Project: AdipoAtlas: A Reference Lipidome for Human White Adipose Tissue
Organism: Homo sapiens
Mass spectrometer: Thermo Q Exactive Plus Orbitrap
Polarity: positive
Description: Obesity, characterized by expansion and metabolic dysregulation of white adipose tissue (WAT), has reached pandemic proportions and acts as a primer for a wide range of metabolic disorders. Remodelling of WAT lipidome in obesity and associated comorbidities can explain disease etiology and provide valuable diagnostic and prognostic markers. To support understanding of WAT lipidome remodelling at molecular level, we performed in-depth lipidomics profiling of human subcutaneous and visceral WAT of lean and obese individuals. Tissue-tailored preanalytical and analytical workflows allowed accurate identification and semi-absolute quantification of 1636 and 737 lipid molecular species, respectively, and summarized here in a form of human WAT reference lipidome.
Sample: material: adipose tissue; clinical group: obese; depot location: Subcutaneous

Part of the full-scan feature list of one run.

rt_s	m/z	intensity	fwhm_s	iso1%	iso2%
1516	159.011	2.0e6	7	-	-
1517	876.802	6.1e6	2	56	-
1517	226.952	3.3e6	2	-	-
1519	214.084	2.1e6	8	-	-
1519	145.017	1.9e6	21	-	-
1520	158.027	2.7e7	10	-	-
1520	144.982	1.2e7	11	-	-
1521	146.980	5.3e6	8	-	-
1521	141.000	8.1e6	12	-	-
1521	214.084	2.6e6	19	-	-
1523	146.980	5.4e6	6	-	-
1523	159.011	2.2e6	6	-	-
1523	118.087	2.0e6	58	-	-
1526	937.762	2.2e6	48	61	-
1526	922.791	2.0e6	54	-	-
1526	144.982	1.2e7	7	-	-
1526	103.956	3.1e6	12	-	-
1527	921.788	3.1e6	53	-	-
1528	159.011	2.1e6	5	-	-
1529	159.030	2.0e6	35	-	-
1529	214.095	1.9e6	13	-	-
1532	158.027	2.7e7	7	-	-
1532	141.000	8.2e6	4	-	-
1532	146.980	5.6e6	7	6	-
1532	215.089	2.5e6	49	-	-
1532	144.982	1.2e7	9	-	-
1534	159.011	2.0e6	3	-	-
1534	177.055	2.1e6	38	-	-
1535	141.000	8.2e6	3	9	-
1535	226.952	3.2e6	18	5	-
1535	976.781	1.9e6	18	-	-
1536	954.848	6.2e6	15	68	24
1536	959.804	3.6e6	19	66	25
1537	226.952	3.3e6	5	-	-
1537	146.980	5.0e6	3	-	-
1537	103.956	3.0e6	7	-	-
1537	975.778	2.7e6	21	-	-
1538	214.084	2.4e6	8	-	-
1539	100.076	4.7e6	47	-	-
1540	146.980	5.4e6	3	-	-
1542	214.085	2.2e6	8	-	-
1543	214.084	2.8e6	10	-	-
1544	226.952	3.3e6	5	-	-
1544	146.980	5.4e6	4	-	-
1545	103.956	3.1e6	12	-	-
1547	198.185	1.5e7	125	-	-
1549	141.001	7.8e6	4	-	-
1549	406.329	1.9e6	48	-	-
1551	226.952	3.5e6	11	-	-
1551	236.072	2.9e6	55	-	-
1551	214.095	2.1e6	20	-	-
1551	158.027	2.7e7	9	7	-
1552	146.980	5.6e6	10	-	-
1552	144.982	1.2e7	11	-	-
1553	149.023	2.9e6	61	-	-
1555	158.027	2.6e7	2	-	-
1555	214.084	2.6e6	12	-	-
1558	876.801	2.3e6	2	63	-
1558	158.027	2.5e7	4	-	-
1558	215.089	2.5e6	19	-	-
1559	141.000	7.6e6	3	-	-
1561	214.085	2.0e6	23	-	-
1562	857.757	2.9e6	13	61	-
1562	102.128	1.0e8	3	-	-
1563	158.027	2.3e7	7	-	-
1563	100.536	8.7e6	2	-	-
1563	215.089	2.1e6	4	-	-
1564	146.980	4.0e6	6	-	-
1564	100.759	2.1e6	3	-	-
1564	899.746	4.0e6	29	-	-
1565	852.801	7.5e7	13	59	17
1566	100.536	1.3e7	7	-	-
1566	100.535	5.0e6	4	10	-
1566	876.801	3.3e6	2	43	-
1566	100.759	2.5e6	3	-	-
1567	100.647	9.2e6	3	-	-
1567	884.776	7.4e6	35	32	8
1567	933.857	6.1e6	22	-	-
1567	900.750	2.7e6	24	-	-
1568	141.000	7.3e6	3	-	-
1568	103.538	3.5e6	7	-	-
1569	931.851	7.8e7	20	36	-
1569	883.772	1.2e7	38	-	-
1569	215.089	2.0e6	11	-	-
1570	100.076	3.8e6	9	-	-
1570	100.758	3.8e6	5	-	-
1570	146.980	3.6e6	4	-	-
1570	577.519	2.8e6	13	-	-
1571	103.426	5.4e6	14	-	-
1571	103.425	2.2e6	17	-	-
1572	103.538	3.4e6	6	-	-
1572	904.879	2.6e6	8	62	-
1573	100.536	2.5e7	7	-	-
1573	100.535	9.9e6	5	-	-
1573	904.795	2.2e6	9	-	-
1574	100.759	5.3e6	4	-	-
1574	158.027	2.0e7	7	-	-
1575	141.000	7.1e6	9	-	-
1575	904.786	3.6e6	21	-	-
1575	102.128	6.0e7	3	-	-
1576	100.536	2.8e7	4	-	-
1576	908.845	6.1e6	22	-	-
1577	100.646	7.5e6	7	-	-
1577	100.759	6.1e6	16	-	-
1577	605.550	4.3e6	22	43	-
1577	103.538	2.4e6	15	-	-
1577	100.647	1.9e7	12	-	-
1578	215.089	2.3e6	4	-	-
1578	904.880	3.7e6	5	-	-
1581	158.027	2.2e7	6	-	-
1581	100.647	1.8e7	7	-	-
1583	100.536	2.6e7	10	-	-
1583	144.982	7.5e6	9	9	49
1583	141.000	6.9e6	2	-	-
1583	100.076	3.8e6	3	-	-
1583	215.089	2.3e6	7	-	-
1583	876.800	2.0e6	2	62	-
1585	158.027	2.2e7	5	-	-
1585	911.795	3.6e6	67	-	-
1585	214.095	2.0e6	31	-	-
1586	144.982	8.5e6	2	-	-
1586	100.076	4.1e6	4	-	-
1586	100.647	1.3e7	9	-	-
1587	102.128	9.2e7	2	-	-
1588	909.788	1.7e7	66	64	-
1588	144.982	8.3e6	3	-	-
1589	102.128	9.3e7	3	-	-
1589	925.762	6.8e6	61	-	-
1590	158.027	2.3e7	7	8	-
1590	215.089	2.2e6	3	-	-
1590	214.085	2.0e6	10	-	-
1590	102.128	9.5e7	2	-	-
1590	141.000	7.2e6	5	-	-
1591	146.980	4.4e6	2	-	-
1591	103.956	2.3e6	29	-	-
1591	834.791	4.1e6	15	-	-
1592	102.128	1.0e8	2	0	-
1592	215.089	1.9e6	2	-	-
1593	103.132	7.4e6	4	-	-
1593	141.000	7.0e6	3	-	-
1593	100.536	1.3e7	10	-	-
1593	835.794	2.5e6	17	-	-
1594	860.806	5.4e6	16	57	21
1595	102.128	1.0e8	3	-	-
1596	146.980	4.5e6	6	-	-
1596	159.011	2.4e6	21	-	-
1597	102.128	1.1e8	2	0	-
1597	100.076	4.4e6	16	-	-
1598	141.000	7.0e6	5	-	-
1598	215.089	2.2e6	6	7	-
1599	158.027	2.3e7	7	-	-
1599	926.765	4.7e6	61	-	-
1600	103.956	2.5e6	9	-	-
1601	102.128	1.1e8	2	-	-
1602	141.000	7.3e6	4	-	-
1603	214.085	1.9e6	15	-	-
1603	144.982	1.2e7	17	-	-
1604	145.017	2.0e6	20	-	-
1605	103.956	2.4e6	5	-	-
1607	158.027	2.6e7	7	-	-
1607	141.000	7.6e6	5	-	-
1607	956.864	6.8e6	22	-	-
1607	103.956	2.8e6	3	-	-
1607	215.089	2.4e6	11	-	-
1608	214.085	2.4e6	17	-	-
1609	957.867	4.6e6	22	-	-
1609	226.952	2.5e6	20	-	-
1610	146.980	5.4e6	13	-	-
1610	103.956	2.9e6	6	-	-
1613	876.801	4.4e6	2	50	-
1613	902.817	3.2e6	2	-	-
1613	100.536	2.7e6	10	-	-
1614	159.011	2.2e6	7	-	-
1614	144.982	1.2e7	9	-	-
1614	866.817	3.4e6	17	58	18
1615	141.000	7.9e6	5	-	-
1615	103.956	2.8e6	2	4	-
1615	226.952	2.7e6	7	-	-
1615	158.027	2.7e7	6	7	-
1615	214.085	2.5e6	7	-	-
1616	103.956	2.9e6	5	4	-
1618	214.084	2.4e6	6	-	-
1619	892.833	7.7e6	18	65	21
1620	214.095	2.2e6	13	-	-
1620	141.000	8.0e6	3	-	-
1620	103.956	3.0e6	5	-	-
1622	146.980	5.7e6	11	-	-
1622	935.804	5.5e6	40	-	-
1622	125.986	1.9e6	32	-	-
1622	145.017	1.9e6	10	-	-
1623	141.000	7.5e6	4	-	-
1624	951.778	3.5e6	40	-	-
1624	214.085	2.2e6	7	-	-
1625	936.807	3.7e6	41	-	-
1625	159.011	2.4e6	14	-	-
1626	214.084	2.4e6	11	-	-
1627	141.000	7.7e6	4	-	-
1627	952.781	2.4e6	38	-	-
1628	226.952	3.0e6	4	-	-
1628	149.023	2.7e6	41	-	-
